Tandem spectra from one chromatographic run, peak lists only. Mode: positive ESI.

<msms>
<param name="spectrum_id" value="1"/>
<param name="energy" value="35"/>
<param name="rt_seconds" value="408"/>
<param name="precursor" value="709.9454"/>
<Mz>87.0443 89.0600 117.0909 133.0864 155.0997 177.1129 199.1264 221.1387 309.8978 496.2702 520.3714 552.3337 664.4608</Mz>
<relInt>30 100 9 80 10 26 10 19 8 20 8 13 27</relInt>
</msms>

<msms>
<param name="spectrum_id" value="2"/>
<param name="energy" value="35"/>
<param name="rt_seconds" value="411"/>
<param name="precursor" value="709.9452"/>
<Mz>87.0441 89.0599 90.8992 123.9699 133.0863 177.1128 179.8653 188.0358 199.1255 301.9257 367.0659 403.3287 438.4737 440.2064 552.3320</Mz>
<relInt>25 100 8 8 73 30 8 8 9 8 10 8 9 9 11</relInt>
</msms>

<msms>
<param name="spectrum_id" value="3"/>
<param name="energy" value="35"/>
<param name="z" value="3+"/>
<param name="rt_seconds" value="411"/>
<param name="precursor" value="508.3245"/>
<Mz>133.0853 146.0178 147.3407 147.3501 147.3583 147.3681 147.3777 167.6425 171.0331 173.4593 177.1114 195.8463 199.1246 199.6330 244.5186 280.6804 363.1696 393.2462 439.7031 491.4277 576.6315 623.0540 651.2923 706.1059 770.1745 996.4570 1084.7006 1349.6777</Mz>
<relInt>100 20 15 21 32 18 15 14 14 27 51 16 35 14 19 17 16 18 16 36 21 21 17 21 17 20 18 19</relInt>
</msms>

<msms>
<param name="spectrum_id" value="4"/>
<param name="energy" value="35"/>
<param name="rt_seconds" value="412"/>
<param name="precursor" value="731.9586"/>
<Mz>87.0442 89.0565 89.0599 94.0334 117.9965 133.0862 157.0378 169.1425 177.1126 194.0345 262.7591 303.0976 344.8115 421.0107 487.0937</Mz>
<relInt>29 17 100 12 9 57 9 11 28 11 11 10 10 10 10</relInt>
</msms>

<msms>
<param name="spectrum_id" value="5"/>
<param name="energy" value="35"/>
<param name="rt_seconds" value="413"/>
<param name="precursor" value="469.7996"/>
<Mz>67.0403 70.0650 70.0671 89.0593 89.9206 122.8429 136.0571 196.9647 407.7879</Mz>
<relInt>46 100 62 66 54 59 48 49 53</relInt>
</msms>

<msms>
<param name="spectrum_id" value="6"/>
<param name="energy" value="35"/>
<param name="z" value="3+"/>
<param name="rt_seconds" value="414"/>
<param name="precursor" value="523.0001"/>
<Mz>131.0697 131.0801 133.0853 139.1679 147.3428 147.3526 147.3614 147.3710 147.3788 173.4636 177.1113 199.1245 221.1377 259.0578 266.4650 290.0592 296.8945 299.1409 315.8779 388.1649 418.1354 439.8262 551.1862 571.6113 603.6928 686.6353 801.4797 1356.4043</Mz>
<relInt>13 12 100 12 13 25 28 17 17 20 38 16 29 13 13 13 14 14 14 15 14 15 17 15 13 16 18 19</relInt>
</msms>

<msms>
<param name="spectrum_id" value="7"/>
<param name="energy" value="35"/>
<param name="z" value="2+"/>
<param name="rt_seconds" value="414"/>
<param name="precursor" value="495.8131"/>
<Mz>173.4552 173.4645 291.8033 292.8050 308.8065 309.8079 318.7912 319.7929 325.8097 332.8076 336.8016 337.8035 363.7895 364.7915 381.8008 382.8017 397.7959 398.7965 408.7870 409.7891 426.7973 427.7990 454.7846 467.7997 471.7949 472.7969 489.8051 490.8073</Mz>
<relInt>14 31 14 13 14 19 35 58 10 10 23 36 22 57 14 30 12 13 17 51 16 36 10 10 18 100 18 60</relInt>
</msms>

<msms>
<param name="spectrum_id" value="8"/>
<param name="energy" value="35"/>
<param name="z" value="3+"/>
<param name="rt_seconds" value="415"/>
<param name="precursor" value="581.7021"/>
<Mz>142.0920 143.1716 159.0703 171.7106 173.4555 173.4633 177.1115 215.2179 221.1376 271.9923 281.2938 282.2775 301.5930 319.3214 364.6576 381.4417 452.3201 537.5343 560.8196 728.1061 794.0519 1052.6555</Mz>
<relInt>27 28 41 31 70 93 100 41 57 42 44 56 37 41 45 45 43 97 42 43 41 47</relInt>
</msms>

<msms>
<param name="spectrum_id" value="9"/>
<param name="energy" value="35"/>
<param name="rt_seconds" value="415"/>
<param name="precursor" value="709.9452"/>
<Mz>87.0443 89.0599 95.0381 117.0909 133.0863 177.1126 199.1258 213.8672 225.0612 231.7681 242.1616 397.9382 407.2718 496.2683 552.3352 655.9229 664.4589</Mz>
<relInt>28 100 10 10 84 52 12 11 10 12 10 10 9 19 13 11 31</relInt>
</msms>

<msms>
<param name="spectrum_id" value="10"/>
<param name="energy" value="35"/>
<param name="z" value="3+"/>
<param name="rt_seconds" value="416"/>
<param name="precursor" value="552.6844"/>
<Mz>147.3434 147.3515 147.3622 147.3697 147.3793 151.8255 159.1645 173.4630 177.1113 191.4025 199.1239 203.0862 221.1375 224.6395 245.8277 337.0082 340.1600 343.7664 535.4545 584.8979 588.8415 1499.6068</Mz>
<relInt>40 45 59 39 31 23 22 48 100 25 32 25 60 23 28 29 25 30 95 28 33 32</relInt>
</msms>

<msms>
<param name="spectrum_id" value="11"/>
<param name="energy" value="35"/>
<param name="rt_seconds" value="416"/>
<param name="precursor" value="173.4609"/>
<Mz>65.8923 72.0804 127.1223 158.0643</Mz>
<relInt>64 100 65 52</relInt>
</msms>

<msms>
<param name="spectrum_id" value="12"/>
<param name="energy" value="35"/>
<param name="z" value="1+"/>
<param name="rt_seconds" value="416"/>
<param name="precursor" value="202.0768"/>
<Mz>60.0009 92.1279 116.9559 117.8437 127.9525 139.0354 202.0771</Mz>
<relInt>3 4 3 4 4 4 100</relInt>
</msms>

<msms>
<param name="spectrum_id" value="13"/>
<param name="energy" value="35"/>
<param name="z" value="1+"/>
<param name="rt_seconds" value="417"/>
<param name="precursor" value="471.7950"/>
<Mz>85.0279 196.2224 213.8305 225.0976 312.7364 433.3639 447.0494</Mz>
<relInt>100 69 54 54 68 57 72</relInt>
</msms>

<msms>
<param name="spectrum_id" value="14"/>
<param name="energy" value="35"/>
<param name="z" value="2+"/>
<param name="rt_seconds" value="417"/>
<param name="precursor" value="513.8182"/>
<Mz>133.0853 166.2150 173.4548 173.4640 175.8106 177.1120 181.9273 185.0844 221.1383 238.9248 285.4777 308.8065 318.7912 336.8026 363.7886 368.8141 381.8001 384.2340 397.7950 403.7948 408.7864 421.8060 426.7980 439.8153 471.7954 485.8210 489.8059 940.4080</Mz>
<relInt>36 11 23 100 16 13 15 13 16 15 12 25 63 22 62 15 29 19 15 15 29 34 17 22 47 31 28 15</relInt>
</msms>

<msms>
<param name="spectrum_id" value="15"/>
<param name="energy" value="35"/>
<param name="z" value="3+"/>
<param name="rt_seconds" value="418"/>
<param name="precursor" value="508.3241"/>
<Mz>129.6351 133.0853 146.8720 173.4603 177.1116 199.1248 221.1373 227.8336 291.0016 338.7057 396.6304 491.4300 493.1101 538.5175 693.6901 1235.2273</Mz>
<relInt>13 100 16 62 39 21 32 18 19 18 16 61 16 16 17 21</relInt>
</msms>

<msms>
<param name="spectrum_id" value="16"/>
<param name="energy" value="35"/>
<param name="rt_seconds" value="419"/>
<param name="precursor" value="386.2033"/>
<Mz>86.0594 87.0436 89.0832 131.0809 137.9694 148.0395 157.0124 258.0425 304.1621 325.3285 328.3733</Mz>
<relInt>46 51 36 100 37 45 31 40 37 44 44</relInt>
</msms>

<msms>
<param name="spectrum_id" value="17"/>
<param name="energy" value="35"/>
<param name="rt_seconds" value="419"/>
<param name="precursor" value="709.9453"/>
<Mz>87.0443 89.0599 115.9397 133.0863 177.1126 199.1257 221.1389 311.8667 347.2565 482.5829 496.2718 552.3333 608.3947 664.4631</Mz>
<relInt>21 100 7 77 28 12 10 8 8 9 15 11 12 14</relInt>
</msms>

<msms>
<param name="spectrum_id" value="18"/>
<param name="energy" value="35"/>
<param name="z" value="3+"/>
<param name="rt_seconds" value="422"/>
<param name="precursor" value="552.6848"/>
<Mz>141.0016 173.4547 173.4643 175.5278 177.1116 199.1243 213.0410 221.1377 305.2114 518.9974 535.4556 632.2065 670.5436 866.1353 919.1406 942.8708 1128.9407 1340.4174</Mz>
<relInt>8 34 100 10 36 18 10 31 12 10 35 11 13 10 12 12 12 13</relInt>
</msms>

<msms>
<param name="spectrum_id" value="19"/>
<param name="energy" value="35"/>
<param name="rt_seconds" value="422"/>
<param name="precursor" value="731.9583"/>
<Mz>87.0441 89.0599 133.0864 177.1128 183.0911 223.0429 242.8994 257.9965 320.9721 338.6748 349.4070 446.0225 531.2055</Mz>
<relInt>26 100 79 41 13 11 12 14 11 12 11 11 12</relInt>
</msms>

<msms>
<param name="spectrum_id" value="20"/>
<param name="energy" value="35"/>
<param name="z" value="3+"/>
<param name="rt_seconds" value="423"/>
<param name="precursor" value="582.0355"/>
<Mz>151.0932 153.4787 156.5584 173.4621 177.1114 199.1248 204.7731 264.2552 281.2936 282.2791 329.1828 537.5326 758.8601 807.9487 987.6377</Mz>
<relInt>7 7 7 100 12 13 7 9 10 17 9 25 9 9 10</relInt>
</msms>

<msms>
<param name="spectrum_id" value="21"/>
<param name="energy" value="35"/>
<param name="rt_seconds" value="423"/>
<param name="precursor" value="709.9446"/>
<Mz>87.0442 89.0599 133.0864 177.1129 185.8721 202.0561 221.1395 237.7927 283.1771 284.9376 306.3752 403.1621 407.2003 439.2031 440.2057 496.2710 516.5692 603.6366 608.3974 664.4611</Mz>
<relInt>32 100 60 32 10 11 12 12 11 10 11 12 10 12 12 18 12 11 16 16</relInt>
</msms>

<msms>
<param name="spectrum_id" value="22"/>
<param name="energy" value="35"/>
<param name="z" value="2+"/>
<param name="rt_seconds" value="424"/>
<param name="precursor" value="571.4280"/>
<Mz>110.1008 124.3380 127.1213 133.0853 173.4565 173.4656 175.1751 177.1116 188.8302 199.1245 221.1373 252.7627 265.1625 428.3561 492.7642 669.5582 775.3785 802.5765 825.0867 948.7305 1012.7281</Mz>
<relInt>16 15 16 100 47 45 18 38 19 24 31 19 19 19 20 19 23 21 21 21 20</relInt>
</msms>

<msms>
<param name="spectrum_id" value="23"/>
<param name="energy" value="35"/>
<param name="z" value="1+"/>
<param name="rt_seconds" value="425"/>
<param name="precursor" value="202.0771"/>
<Mz>63.0365 146.9263 147.1769 180.0368 202.0770</Mz>
<relInt>3 3 3 3 100</relInt>
</msms>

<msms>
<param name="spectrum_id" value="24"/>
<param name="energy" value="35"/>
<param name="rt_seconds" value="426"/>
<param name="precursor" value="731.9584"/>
<Mz>87.0442 89.0599 104.9531 133.0864 177.1125 253.2090 349.0559 403.1947 497.4117</Mz>
<relInt>25 100 9 69 22 10 11 10 10</relInt>
</msms>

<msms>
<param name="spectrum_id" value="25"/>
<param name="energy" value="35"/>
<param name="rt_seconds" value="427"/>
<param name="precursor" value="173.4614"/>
<Mz>63.2730 65.7721 68.8387 76.7312 100.0752 109.4006 113.7710 118.5948 122.0018 146.6927 173.4647</Mz>
<relInt>17 16 16 16 21 19 17 18 16 23 100</relInt>
</msms>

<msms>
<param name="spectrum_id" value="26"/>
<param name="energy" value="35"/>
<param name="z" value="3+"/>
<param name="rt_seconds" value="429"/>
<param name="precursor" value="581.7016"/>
<Mz>147.3442 147.3523 147.3614 147.3705 147.3787 147.3877 161.3019 167.2400 173.4623 177.1117 199.1246 208.7527 212.0972 221.1377 265.1622 270.8712 272.1592 272.8770 282.2781 419.8471 427.7599 457.6329 513.1077 537.5317 814.9874 836.8912</Mz>
<relInt>41 69 61 33 39 42 27 28 61 46 40 29 34 62 35 33 44 32 100 32 39 37 33 73 32 33</relInt>
</msms>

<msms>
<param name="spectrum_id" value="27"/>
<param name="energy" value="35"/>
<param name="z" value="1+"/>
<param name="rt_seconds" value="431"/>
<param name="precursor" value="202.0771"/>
<Mz>102.0909 144.9536 146.9679 154.1642 202.0770</Mz>
<relInt>8 3 4 4 100</relInt>
</msms>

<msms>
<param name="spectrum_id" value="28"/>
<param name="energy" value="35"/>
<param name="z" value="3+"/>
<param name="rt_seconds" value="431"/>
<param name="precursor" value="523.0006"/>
<Mz>133.0852 173.4573 173.9903 193.4660 330.8442 360.1278 360.5974 387.5902 395.2441 401.7293 421.4168 425.7354 480.4457 540.1252 554.8524 768.5244</Mz>
<relInt>100 86 25 20 24 24 22 28 28 20 24 28 25 30 23 25</relInt>
</msms>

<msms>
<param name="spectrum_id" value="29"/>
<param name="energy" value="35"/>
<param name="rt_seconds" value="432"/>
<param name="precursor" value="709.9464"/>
<Mz>87.0440 89.0599 117.0912 133.0863 177.0228 177.1128 235.0031 243.1527 280.0052 440.2065 461.5518 496.2720 664.4592</Mz>
<relInt>16 100 13 67 10 36 10 13 13 14 10 13 21</relInt>
</msms>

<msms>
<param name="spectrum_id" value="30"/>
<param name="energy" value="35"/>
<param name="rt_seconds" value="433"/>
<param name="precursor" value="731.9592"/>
<Mz>87.0440 89.0599 93.8673 133.0863 144.1712 175.0973 177.1125 207.2389 221.1380</Mz>
<relInt>19 100 10 64 10 11 23 10 11</relInt>
</msms>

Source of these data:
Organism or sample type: Homo sapiens
MS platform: Obitrap ID-X Tribrid
Material: tibial bone
Decomposition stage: Fresh
Time: 2-10 days (fresh, pre-placement)
Method: HILIC, positive ESI, metabolomics
Clinical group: deceased body donor
Study: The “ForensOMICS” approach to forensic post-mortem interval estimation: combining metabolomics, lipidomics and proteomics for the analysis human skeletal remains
